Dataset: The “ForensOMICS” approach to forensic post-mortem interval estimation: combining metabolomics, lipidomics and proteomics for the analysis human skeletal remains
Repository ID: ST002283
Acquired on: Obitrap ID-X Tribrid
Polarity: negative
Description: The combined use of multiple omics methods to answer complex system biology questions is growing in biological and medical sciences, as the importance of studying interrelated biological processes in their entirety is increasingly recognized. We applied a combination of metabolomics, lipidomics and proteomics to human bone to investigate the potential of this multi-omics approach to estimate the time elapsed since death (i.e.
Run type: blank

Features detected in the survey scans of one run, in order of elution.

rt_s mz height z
514 508.874 2.1e4 -
514 852.604 2.0e4 -
514 946.649 2.7e4 -
514 583.213 2.4e4 -
514 447.255 2.1e4 -
514 758.463 2.0e4 -
516 774.797 3.7e4 -
516 697.408 2.3e4 -
516 749.492 2.2e4 -
517 599.327 2.7e4 -
517 594.838 2.1e4 -
517 438.872 2.1e4 -
517 745.430 2.1e4 -
518 828.512 2.5e4 -
518 447.217 2.3e4 -
518 668.839 2.1e4 -
518 797.398 2.9e4 -
518 974.662 2.5e4 -
518 473.254 2.2e4 -
518 511.883 2.0e4 -
519 356.279 2.8e4 -
519 855.558 2.8e4 -
519 630.884 2.2e4 -
519 625.260 2.2e4 -
519 506.860 2.5e4 -
519 916.668 2.2e4 -
519 700.444 2.0e4 -
519 633.491 2.0e4 -
519 394.889 2.7e4 -
519 642.835 2.4e4 -
519 525.278 2.1e4 -
519 652.808 2.4e4 -
520 632.487 3.2e4 -
520 758.463 2.2e4 -
520 794.556 2.1e4 -
521 1045.701 2.8e4 -
521 777.589 2.2e4 -
521 800.425 2.5e4 -
521 370.885 2.4e4 -
521 980.674 2.1e4 -
521 769.511 2.2e4 -
521 510.349 2.1e4 -
522 377.243 3.4e4 -
522 523.235 2.5e4 -
522 488.888 2.2e4 -
522 886.460 3.0e4 -
522 992.638 2.7e4 -
522 469.127 2.3e4 -
522 657.887 2.0e4 -
522 769.447 3.2e4 -
522 759.612 3.0e4 -
522 749.492 2.5e4 -
522 477.156 2.3e4 -
522 572.342 2.1e4 -
523 522.835 2.1e4 -
523 440.887 2.0e4 -
523 904.604 2.6e4 -
523 807.427 2.5e4 -
523 697.408 2.1e4 -
523 833.452 3.0e4 -
523 790.403 2.8e4 -
523 652.809 2.3e4 -
523 700.444 2.1e4 -
524 881.661 3.2e4 -
524 903.600 2.8e4 -
524 685.340 2.6e4 -
524 709.531 2.3e4 -
524 978.760 2.4e4 -
524 798.809 2.1e4 -
524 678.361 2.0e4 -
524 790.476 3.0e4 -
524 583.213 2.6e4 -
524 812.496 2.3e4 -
524 398.885 2.1e4 -
524 601.376 2.1e4 -
525 726.476 2.5e4 -
525 962.632 2.4e4 -
525 988.697 2.2e4 -
525 730.328 2.9e4 -
526 694.784 2.8e4 -
526 974.662 2.6e4 -
526 939.627 2.5e4 -
526 687.429 2.9e4 -
526 489.285 2.7e4 -
526 530.865 2.2e4 -
526 931.614 3.6e4 -
526 520.391 2.1e4 -
527 797.398 3.2e4 -
527 832.450 3.9e4 -
527 989.790 2.6e4 -
527 630.809 2.0e4 -
528 645.526 2.4e4 -
528 1060.828 2.9e4 -
528 776.811 2.5e4 -
528 612.388 2.2e4 -
528 491.316 2.3e4 -
528 753.408 2.1e4 -
528 936.697 2.0e4 1
528 903.599 3.7e4 -
528 605.886 2.9e4 -
528 730.822 2.9e4 -
528 696.781 2.2e4 -
528 773.378 2.1e4 -
529 516.836 3.0e4 -
529 652.808 2.8e4 -
529 752.501 2.5e4 -
529 651.369 2.1e4 -
529 777.590 2.5e4 -
529 634.346 2.2e4 -
529 834.564 2.1e4 -
529 1060.828 2.3e4 -
529 759.613 2.2e4 -
530 1045.701 2.8e4 -
530 745.430 2.3e4 -
530 584.822 2.2e4 -
530 879.553 2.2e4 -
530 422.111 2.1e4 -
531 979.755 2.3e4 -
531 824.615 2.7e4 -
531 413.265 2.7e4 -
531 980.675 2.0e4 -
531 749.493 2.0e4 -
531 852.603 2.4e4 -
532 989.788 2.2e4 -
532 574.847 2.3e4 -
532 726.475 2.3e4 -
532 887.462 3.0e4 -
532 800.425 2.7e4 -
532 625.260 2.5e4 -
532 855.558 2.4e4 1
532 718.362 2.1e4 -
532 916.671 2.3e4 -
533 352.910 2.0e4 -
533 422.300 2.0e4 -
533 536.279 2.0e4 -
533 786.839 3.0e4 -
533 904.605 3.0e4 -
533 840.787 2.0e4 -
534 759.611 2.8e4 -
534 642.835 2.4e4 -
534 397.887 2.0e4 -
534 912.678 2.6e4 -
534 697.408 2.5e4 -
534 992.636 2.5e4 -
534 868.592 2.5e4 -
534 644.848 2.3e4 -
534 980.674 2.3e4 -
534 1103.875 2.1e4 -
534 421.278 3.3e4 -
534 607.324 2.4e4 -
534 735.543 2.3e4 -
535 377.243 3.6e4 -
535 769.511 2.4e4 -
535 871.634 2.0e4 -
535 758.463 2.3e4 -
536 859.578 3.5e4 -
536 957.648 2.8e4 -
536 630.809 2.7e4 -
536 574.847 2.7e4 -
536 511.883 2.4e4 -
536 598.852 2.2e4 -
536 672.857 2.2e4 -
536 720.795 2.0e4 -
536 716.839 3.5e4 -
536 797.398 2.6e4 -
536 417.285 2.3e4 -
536 678.361 2.1e4 -
537 980.675 2.7e4 -
537 1005.795 2.3e4 -
537 611.381 2.2e4 -
537 988.696 2.0e4 -
537 939.627 2.1e4 -
537 979.758 2.1e4 -
538 703.444 2.0e4 -
538 522.835 2.2e4 -
538 767.576 2.3e4 -
538 586.358 2.0e4 -
538 536.279 2.3e4 -
538 962.631 2.6e4 -
538 912.678 2.0e4 -
539 377.248 2.4e4 -
539 594.839 2.1e4 -
540 662.833 2.9e4 -
540 685.340 2.5e4 -
540 527.869 2.4e4 -
540 571.336 2.3e4 -
540 506.860 2.3e4 -
540 413.123 2.2e4 -
540 700.444 2.3e4 -
540 692.851 2.2e4 -
540 774.798 2.2e4 -
540 991.637 2.4e4 -
540 684.506 4.0e4 -
540 842.472 2.5e4 -
540 438.872 2.4e4 -
540 998.688 2.3e4 -
540 828.511 2.8e4 -
540 726.474 2.7e4 -
540 831.654 2.4e4 -
541 394.889 2.4e4 -
